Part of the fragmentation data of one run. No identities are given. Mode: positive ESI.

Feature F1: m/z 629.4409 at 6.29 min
[[76.0815, 4] [80.9426, 5] [89.0602, 10] [207.0996, 39] [315.1942, 43] [317.2093, 6] [321.2419, 6] [335.2195, 7] [337.2353, 25] [351.2144, 48] [382.4279, 8] [382.4700, 18] [525.2261, 21] [629.4376, 100]]

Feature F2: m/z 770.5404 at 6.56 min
[[55.9726, 1] [99.9177, 1] [185.0421, 3] [201.0375, 31] [203.0530, 25] [216.8112, 1] [307.2366, 2] [315.1439, 2] [320.2565, 2] [348.2968, 2] [382.3505, 2] [382.4040, 5] [382.4497, 5] [392.3139, 5] [406.3293, 25] [546.1151, 2] [584.3799, 5] [614.3867, 3] [752.5275, 6] [770.5405, 100]]

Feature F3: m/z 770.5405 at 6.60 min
[[201.0374, 21] [203.0522, 25] [280.9631, 4] [392.3168, 6] [403.0226, 4] [406.3298, 38] [752.5281, 5] [756.1774, 4] [770.5396, 100]]

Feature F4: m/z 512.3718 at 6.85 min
[[89.0604, 90] [133.0861, 35] [169.8436, 4] [177.1126, 7] [327.2018, 56] [495.3897, 7] [512.3673, 100]]

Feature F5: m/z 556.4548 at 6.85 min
[[89.0604, 100] [133.0862, 57] [144.0908, 5] [371.2276, 52] [382.4335, 19] [556.4532, 41]]

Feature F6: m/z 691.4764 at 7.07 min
[[99.0589, 3] [102.0137, 3] [207.0999, 4] [275.1253, 7] [319.1524, 13] [382.3883, 5] [382.4383, 12] [429.4164, 4] [436.1068, 3] [449.2164, 4] [464.9586, 3] [691.4741, 100]]

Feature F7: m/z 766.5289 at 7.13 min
[[111.0443, 31] [125.0598, 6] [135.1173, 12] [145.1018, 5] [163.1116, 15] [181.1223, 100] [382.4196, 7] [382.4636, 12] [521.2562, 4] [703.4608, 27] [766.5305, 45]]

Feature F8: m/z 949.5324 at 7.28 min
[[210.2136, 5] [338.1541, 5] [382.4201, 10] [382.4623, 26] [396.0231, 5] [482.1954, 6] [490.1990, 9] [499.9365, 7] [505.1867, 10] [507.2388, 7] [521.2170, 10] [531.2117, 5] [533.2183, 21] [545.2219, 7] [549.2512, 7] [575.2260, 7] [592.6091, 7] [593.2322, 6] [634.2405, 8] [931.5179, 42] [949.5291, 100]]

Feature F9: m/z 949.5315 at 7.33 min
[[208.1566, 5] [382.4099, 7] [382.4492, 23] [503.2055, 9] [515.2054, 6] [532.2088, 6] [533.2168, 34] [534.2252, 6] [544.4219, 6] [545.2144, 10] [561.2139, 52] [575.2262, 7] [589.2062, 10] [603.2256, 8] [621.2344, 100] [658.5880, 6] [949.5307, 44]]

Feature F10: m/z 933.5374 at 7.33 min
[[144.0842, 3] [147.0384, 3] [223.9594, 3] [382.4247, 12] [382.4705, 15] [489.1943, 4] [503.2060, 17] [515.2111, 4] [533.2178, 7] [545.2198, 7] [561.2126, 8] [571.7695, 4] [621.2366, 6] [776.8083, 4] [855.5005, 22] [915.5295, 42] [933.5339, 100]]

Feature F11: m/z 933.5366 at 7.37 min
[[489.1951, 11] [490.1997, 52] [491.2061, 14] [503.2093, 10] [504.2110, 2] [517.1904, 3] [522.2253, 22] [535.2019, 9] [545.2212, 3] [549.2139, 27] [550.2200, 14] [561.2169, 4] [563.2316, 8] [577.2481, 9] [605.2386, 8] [621.2377, 9] [623.2479, 6] [636.2592, 17] [665.2630, 9] [855.5075, 4] [915.5240, 9] [933.5364, 100]]

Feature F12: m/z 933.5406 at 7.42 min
[[175.1523, 4] [321.8510, 4] [382.3772, 6] [382.4436, 9] [489.1924, 24] [490.2007, 18] [491.2029, 4] [503.2089, 90] [517.2256, 32] [522.2212, 5] [545.2209, 48] [549.2139, 5] [561.2104, 9] [577.2478, 15] [579.2496, 4] [605.2405, 100] [621.2349, 8] [627.5498, 5] [915.5154, 6] [933.5381, 67]]

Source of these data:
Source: Ficus exasperata
Acquired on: Q Exactive
Preparation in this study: Leaves extracted with 100% ethyl acetate, C18 solid phase extraction, reverse phase C18 LC-MS on Q Exactive, positive electrospray ionization.
Sample: material: leaves; extract: ethyl acetate (100%); method: Q Exactive, reverse phase C18, ESI positive
Dataset: sdiv ecometabolomics toydataset
Accession: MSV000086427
